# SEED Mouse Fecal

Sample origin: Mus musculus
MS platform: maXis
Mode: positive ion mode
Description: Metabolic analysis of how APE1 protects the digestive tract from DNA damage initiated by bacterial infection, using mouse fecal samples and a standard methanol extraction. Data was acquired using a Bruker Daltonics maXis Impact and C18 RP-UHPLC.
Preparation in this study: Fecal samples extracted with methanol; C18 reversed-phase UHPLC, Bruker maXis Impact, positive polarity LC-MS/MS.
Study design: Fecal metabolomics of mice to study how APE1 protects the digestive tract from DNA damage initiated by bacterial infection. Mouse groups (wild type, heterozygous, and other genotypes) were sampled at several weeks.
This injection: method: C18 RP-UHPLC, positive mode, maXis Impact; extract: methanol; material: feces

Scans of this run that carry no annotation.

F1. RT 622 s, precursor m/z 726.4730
strong (>30%): 726.4729
weak (<5%): 123.0392 195.0926 226.9469 255.1153 685.4241 686.4176 692.1959 723.4660 724.9645

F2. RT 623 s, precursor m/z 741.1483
strong (>30%): 739.4769 741.1483
medium (5-30%): 728.7239
weak (<5%): 123.0374 137.0535 728.4746 728.9703 729.2246 737.4860 738.4865

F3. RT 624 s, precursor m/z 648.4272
strong (>30%): 648.4270
weak (<5%): 123.0387 181.0792 197.0730 237.1053 255.1135 633.9154 644.9186 645.1747 645.4286

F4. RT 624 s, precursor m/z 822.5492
strong (>30%): 822.5492
medium (5-30%): 819.1970 819.5305
weak (<5%): 804.1915 804.5203 818.8627 819.8629 820.1965 820.2732 820.5262

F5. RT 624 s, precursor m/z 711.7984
strong (>30%): 711.7987
medium (5-30%): 691.9498 692.2014 692.4529
weak (<5%): 181.0790 200.9472 237.1035 681.1969 692.7009 692.9528

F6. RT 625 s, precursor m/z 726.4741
strong (>30%): 726.4746
weak (<5%): 123.0397 137.0530 181.0808 195.0939 685.4221 692.1979 706.7070 714.2098 724.9653

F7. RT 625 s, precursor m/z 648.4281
strong (>30%): 648.4282
weak (<5%): 123.0388 329.1518 633.6647 633.9178 644.9222 645.1766 645.4158 645.6656 645.9185

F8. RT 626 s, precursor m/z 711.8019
strong (>30%): 711.8001
medium (5-30%): 691.9501 692.2015 692.4509
weak (<5%): 123.0389 137.0550 200.9488 681.1954 692.7013 692.9541

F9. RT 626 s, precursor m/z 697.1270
strong (>30%): 697.1254
medium (5-30%): 680.9432 681.1948 681.4481 681.6978
weak (<5%): 123.0388 181.0795 226.9470 648.4252 681.9445

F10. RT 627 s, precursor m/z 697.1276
strong (>30%): 697.1270
medium (5-30%): 680.9467 681.1957 681.4465
weak (<5%): 123.0383 226.9463 678.6815 681.6984 681.9450 695.4538

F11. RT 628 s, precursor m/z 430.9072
strong (>30%): 90.9750 123.0383 158.9604 226.9474
medium (5-30%): 179.0649 193.0794 197.0738 209.0737 237.1032 429.3109

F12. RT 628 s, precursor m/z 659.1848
strong (>30%): 656.9183 659.1843
medium (5-30%): 123.0386 237.1048 656.4180 656.6716 657.1725 657.4222 657.5622
weak (<5%): 226.9457

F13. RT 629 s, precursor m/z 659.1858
strong (>30%): 656.9197 659.1848
medium (5-30%): 123.0395 197.0751 329.1521 656.4182 656.6708 657.1692 657.4255 657.5633

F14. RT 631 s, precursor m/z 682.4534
strong (>30%): 680.9474 682.4525
weak (<5%): 123.0397 669.9391 670.1875 670.4401 670.6902 678.9375 679.4416

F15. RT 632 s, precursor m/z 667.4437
strong (>30%): 667.4433
weak (<5%): 123.0396 137.0558 158.9624 181.0782 209.0726 226.9458 255.1145 329.1513 648.4362

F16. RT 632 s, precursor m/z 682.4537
strong (>30%): 680.9482 682.4529
weak (<5%): 123.0406 137.0549 669.9359 670.1931 670.4382 670.6918 678.9321 679.4482

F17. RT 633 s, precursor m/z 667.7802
strong (>30%): 667.7792
weak (<5%): 123.0398 137.0562 158.9621 195.0963 197.0772 209.0765 226.9502 237.1063 295.1461

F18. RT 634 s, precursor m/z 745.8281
strong (>30%): 745.8283
medium (5-30%): 728.4819 728.7318 728.9804
weak (<5%): 197.0749 200.9488 729.2311 729.4847 743.4944 743.5984

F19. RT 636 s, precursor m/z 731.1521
strong (>30%): 728.4800 728.7304 728.9813 731.1533
medium (5-30%): 717.4741 717.7241 717.9784 718.2250 729.2316 729.4826

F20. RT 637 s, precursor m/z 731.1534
strong (>30%): 728.4805 728.7319 728.9815 731.1539
medium (5-30%): 717.4744 717.7247 717.9760 729.2330 729.4829
weak (<5%): 718.2258

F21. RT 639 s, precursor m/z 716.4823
strong (>30%): 716.4801
weak (<5%): 123.0400 181.0828 329.1533 667.7809 668.1185 668.4510 695.9672 696.2225 713.6060

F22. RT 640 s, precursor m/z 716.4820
strong (>30%): 716.4832
weak (<5%): 123.0397 181.0822 195.0991 197.0758 667.7857 668.1224 695.9652 696.2153 713.6039

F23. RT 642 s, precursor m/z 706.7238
strong (>30%): 706.7236
medium (5-30%): 686.7982 687.1324 687.4652
weak (<5%): 200.9518 226.9478 237.1082 329.1570 703.1461 704.2081

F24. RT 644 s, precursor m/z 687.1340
strong (>30%): 687.1333
medium (5-30%): 684.4589 684.7106 684.9631
weak (<5%): 123.0398 329.1570 670.2031 670.4540 685.2122 685.4519

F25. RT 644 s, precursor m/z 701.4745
strong (>30%): 701.4744
medium (5-30%): 226.9501
weak (<5%): 123.0404 137.0571 158.9632 682.1948 698.6526 698.9691 699.4733 699.6031

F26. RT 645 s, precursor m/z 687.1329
strong (>30%): 687.1320
medium (5-30%): 684.4590 684.7088 684.9594
weak (<5%): 181.0829 329.1561 670.1974 685.2115 685.4534 685.5677

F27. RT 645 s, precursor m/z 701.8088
strong (>30%): 701.8072
medium (5-30%): 226.9512
weak (<5%): 123.0400 237.1081 329.1564 684.7071 684.9544 698.6472 699.4696 699.6188

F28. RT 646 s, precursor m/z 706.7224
strong (>30%): 686.7978 687.1329 706.7227
medium (5-30%): 687.4649 687.7976
weak (<5%): 123.0414 226.9484 255.1187 703.1450 704.4624

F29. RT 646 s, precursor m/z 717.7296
strong (>30%): 716.1484 717.7295
medium (5-30%): 123.0402
weak (<5%): 137.0571 181.0831 197.0784 237.1089 706.4749 714.6218 715.6156

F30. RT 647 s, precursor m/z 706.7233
strong (>30%): 686.7983 687.1326 706.7233
medium (5-30%): 687.4661 687.8007
weak (<5%): 123.0415 137.0565 181.0830 226.9526 237.1088

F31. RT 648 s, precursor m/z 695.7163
strong (>30%): 695.7159
medium (5-30%): 123.0403 693.1989
weak (<5%): 181.0821 211.0918 226.9512 251.1249 255.1154 692.9506 693.4715

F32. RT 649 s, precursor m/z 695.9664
strong (>30%): 695.9659
medium (5-30%): 123.0409 226.9509
weak (<5%): 197.0777 209.0782 237.1071 255.1183 684.7035 693.1979 693.4559

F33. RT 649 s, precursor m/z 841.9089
strong (>30%): 841.9097
weak (<5%): 123.0408 226.9489 362.9261 430.9080 822.2284 822.5646 822.9017 823.5585 839.5525

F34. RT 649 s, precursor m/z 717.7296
strong (>30%): 717.7283
medium (5-30%): 226.9500 706.4684 706.7236 716.1437
weak (<5%): 123.0394 137.0576 195.0979 237.1093 715.6196

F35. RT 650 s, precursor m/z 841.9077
strong (>30%): 841.9067
weak (<5%): 123.0416 226.9485 362.9229 430.9110 822.2248 822.5613 822.8960 823.2261 839.7226

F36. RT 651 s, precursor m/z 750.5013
strong (>30%): 750.5032
weak (<5%): 123.0402 195.0969 226.9482 237.1070 707.4691 717.4759 717.7228 717.9753 747.3540

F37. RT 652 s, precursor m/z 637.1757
strong (>30%): 637.1748
medium (5-30%): 123.0406 158.9620 226.9474 237.1063 329.1551
weak (<5%): 137.0573 181.0804 197.0742 255.1151

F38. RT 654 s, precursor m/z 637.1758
strong (>30%): 637.1734
medium (5-30%): 123.0389 158.9616 226.9484 329.1547
weak (<5%): 181.0824 193.0820 197.0747 209.0761 237.1073

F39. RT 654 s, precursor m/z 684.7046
strong (>30%): 684.7047
medium (5-30%): 123.0396 137.0541 181.0796 329.1526
weak (<5%): 195.0979 197.0750 255.1170 295.1481 681.4538

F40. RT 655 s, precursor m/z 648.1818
strong (>30%): 648.1820
medium (5-30%): 123.0400 137.0554 197.0763 255.1183 329.1531
weak (<5%): 181.0814 209.0717 211.0915 645.5352

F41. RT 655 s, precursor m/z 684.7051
strong (>30%): 684.7055
medium (5-30%): 123.0401 137.0551 195.0972 237.1063
weak (<5%): 181.0802 209.0775 251.1210 253.1011 681.4499

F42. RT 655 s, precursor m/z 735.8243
strong (>30%): 735.8244
medium (5-30%): 717.4680 717.7250 717.9738 718.2216 732.2356 732.4849 732.7356 732.9861
weak (<5%): 226.9483

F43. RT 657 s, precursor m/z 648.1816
strong (>30%): 648.1825
medium (5-30%): 123.0402 181.0818 197.0755 255.1162 329.1545
weak (<5%): 137.0556 183.0602 209.0762 237.1084

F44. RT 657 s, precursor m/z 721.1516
strong (>30%): 721.1516
medium (5-30%): 706.4670 706.7206 706.9720 717.4786 717.7232 717.9744 718.2260 718.4783
weak (<5%): 685.4318

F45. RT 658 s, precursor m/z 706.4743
strong (>30%): 706.4747
weak (<5%): 123.0394 158.9632 181.0819 197.0764 226.9487 255.1189 329.1506 686.7928 703.4609

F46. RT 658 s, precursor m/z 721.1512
strong (>30%): 685.4272 721.1505
medium (5-30%): 706.4691 706.7170 706.9706 717.4741 717.7239 717.9754 718.2270 718.4758

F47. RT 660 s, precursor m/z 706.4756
strong (>30%): 706.4752
weak (<5%): 123.0390 181.0822 197.0749 226.9493 329.1523 403.1862

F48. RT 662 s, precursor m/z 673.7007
strong (>30%): 673.7003
medium (5-30%): 123.0396 137.0558 181.0810 313.1566 329.1529 369.1845 671.5882
weak (<5%): 195.0964 670.5800

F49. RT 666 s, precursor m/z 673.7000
strong (>30%): 673.7009
medium (5-30%): 123.0400 137.0554 181.0801 195.0970 197.0772 255.1206 329.1544 670.4504 671.5883

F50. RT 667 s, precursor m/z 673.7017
strong (>30%): 673.7018
medium (5-30%): 123.0406 670.4496 671.5900
weak (<5%): 137.0574 181.0811 200.9521 237.1075 255.1181 329.1538

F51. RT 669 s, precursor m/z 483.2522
strong (>30%): 123.0403 137.0567 181.0818 223.0920 237.1074 481.2586 483.2567
medium (5-30%): 193.0826 209.0748 235.1265

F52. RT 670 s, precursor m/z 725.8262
strong (>30%): 725.8268
medium (5-30%): 685.4329 686.4363
weak (<5%): 123.0396 706.1445 706.4759 710.2252 710.4736 722.2328 722.4808

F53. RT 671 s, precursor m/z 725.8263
strong (>30%): 725.8265
medium (5-30%): 685.4314
weak (<5%): 123.0406 137.0574 255.1162 686.4351 706.1488 706.4809 710.2223 710.4752

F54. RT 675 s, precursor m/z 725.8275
strong (>30%): 725.8277
weak (<5%): 123.0417 181.0812 685.4327 686.4331 709.9783 710.2278 710.4792 710.7311 722.2311

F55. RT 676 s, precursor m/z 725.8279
strong (>30%): 725.8279
weak (<5%): 123.0404 193.0810 685.4344 686.4377 709.9738 710.2239 710.4761 710.7386 722.2353

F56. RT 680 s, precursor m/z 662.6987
strong (>30%): 662.6982
medium (5-30%): 123.0410 137.0575 181.0839 195.0978 197.0780
weak (<5%): 226.9488 255.1158 271.1141 329.1565

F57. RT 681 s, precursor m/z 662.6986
strong (>30%): 662.6986
medium (5-30%): 123.0411 137.0568 181.0820 197.0773 255.1204 329.1576
weak (<5%): 211.0918 267.1197 295.1511

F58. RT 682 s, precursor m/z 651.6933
strong (>30%): 651.6923
medium (5-30%): 123.0420 137.0582 181.0817 197.0766 237.1078 329.1533 648.4380 649.3375 649.4492

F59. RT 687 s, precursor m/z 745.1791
strong (>30%): 745.1771
medium (5-30%): 742.9980 743.2507 743.4984
weak (<5%): 181.0834 725.4979 725.8317 731.9924 732.2412 732.4960

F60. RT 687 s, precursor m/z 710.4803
strong (>30%): 710.4799
medium (5-30%): 123.0416 197.0772 237.1102 329.1575
weak (<5%): 137.0589 179.0695 239.1225 255.1209 403.1959

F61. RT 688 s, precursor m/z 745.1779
strong (>30%): 745.1776
medium (5-30%): 743.2482 743.5023
weak (<5%): 123.0419 181.0829 725.4962 725.8272 732.2470 732.4933 743.0002

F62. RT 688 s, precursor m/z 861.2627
strong (>30%): 861.2620
weak (<5%): 123.0402 137.0572 181.0806 226.9521 837.5646 837.9048 838.2411 838.5734 841.9178

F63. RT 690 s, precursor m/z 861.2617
strong (>30%): 861.2626
weak (<5%): 123.0407 181.0827 237.1102 403.1989 837.5631 837.9073 838.2389 838.5693 841.9182

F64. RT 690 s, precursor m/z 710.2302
strong (>30%): 710.2303
weak (<5%): 123.0421 137.0572 181.0841 197.0799 209.0791 255.1212 329.1557 692.7072 707.4864

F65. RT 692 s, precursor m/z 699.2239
strong (>30%): 699.2261
medium (5-30%): 123.0406 137.0566 181.0844 197.0791 223.0942 226.9509 329.1585 697.6381
weak (<5%): 209.0813

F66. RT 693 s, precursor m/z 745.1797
strong (>30%): 745.1797
weak (<5%): 123.0416 195.0984 710.2261 710.4849 732.2448 732.4948 743.0056 743.2498 743.4956

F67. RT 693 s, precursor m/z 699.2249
strong (>30%): 699.2247
medium (5-30%): 123.0429 137.0576 197.0800 209.0771 226.9513
weak (<5%): 181.0830 237.1096 255.1204 697.6415

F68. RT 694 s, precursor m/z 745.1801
strong (>30%): 745.1801
weak (<5%): 123.0416 137.0572 197.0788 255.1190 710.2307 710.4803 743.0030 743.2563 743.5021

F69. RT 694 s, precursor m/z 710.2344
strong (>30%): 710.2323
medium (5-30%): 181.0855 197.0785
weak (<5%): 123.0417 137.0572 195.0989 209.0778 237.1096 329.1577 707.4895

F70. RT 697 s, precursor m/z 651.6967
strong (>30%): 651.6965
medium (5-30%): 123.0422 648.6834
weak (<5%): 197.0788 237.1107 255.1214 295.1539 648.4424 648.9332 649.4517

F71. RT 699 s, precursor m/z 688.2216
strong (>30%): 685.4380 688.2209
medium (5-30%): 123.0422 181.0835 197.0789 253.1040 255.1211 329.1601 685.6175 686.4471

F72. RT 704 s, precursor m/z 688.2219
strong (>30%): 685.4402 688.2219
medium (5-30%): 123.0413 181.0835 195.1013 197.0806 237.1100 255.1205 329.1590 686.4473

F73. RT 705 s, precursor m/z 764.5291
strong (>30%): 764.5309
weak (<5%): 123.0415 137.0576 195.1008 226.9530 745.1865 746.5079 746.7601 747.0104 747.2573

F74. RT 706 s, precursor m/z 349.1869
strong (>30%): 349.1859
medium (5-30%): 123.0409 291.1575 293.1384 347.2591
weak (<5%): 179.0677 235.0973 291.1208 347.1645 347.2245

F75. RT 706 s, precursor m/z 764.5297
strong (>30%): 764.5307
weak (<5%): 123.0431 137.0578 197.0795 255.1222 744.8488 746.5086 746.7568 747.0105 747.2602

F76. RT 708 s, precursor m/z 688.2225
strong (>30%): 685.4456 688.2231
medium (5-30%): 123.0418 137.0585 181.0852 197.0797 237.1109 255.1219 329.1585 686.4463

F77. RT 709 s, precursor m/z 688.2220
strong (>30%): 685.4468 688.2213
medium (5-30%): 123.0424 137.0578 195.0997 255.1240 329.1613 684.9587 685.2148 686.4440

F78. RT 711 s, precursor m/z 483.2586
strong (>30%): 123.0423 137.0573 181.0843 193.0829 195.0992 209.0790 237.1110 295.1535 481.2653 483.2653

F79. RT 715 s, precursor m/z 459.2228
strong (>30%): 123.0423 137.0578 181.0844 183.0629 197.0787 255.1232 269.1372
medium (5-30%): 195.1006 251.1269 457.2422

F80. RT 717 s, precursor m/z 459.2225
strong (>30%): 123.0426 137.0573 179.0707 181.0835 183.0641 197.0782 255.1205 269.1357
medium (5-30%): 195.0972 209.0793

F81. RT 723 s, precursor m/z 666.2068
strong (>30%): 666.2064
medium (5-30%): 123.0415 181.0833 195.0987 226.9515 255.1174 662.9470 663.1983 663.4512 663.6982

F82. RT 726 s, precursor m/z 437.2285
strong (>30%): 123.0422 165.0526 179.0686 181.0845 191.0685 193.0844 207.0989 209.0789 435.2267 435.2669
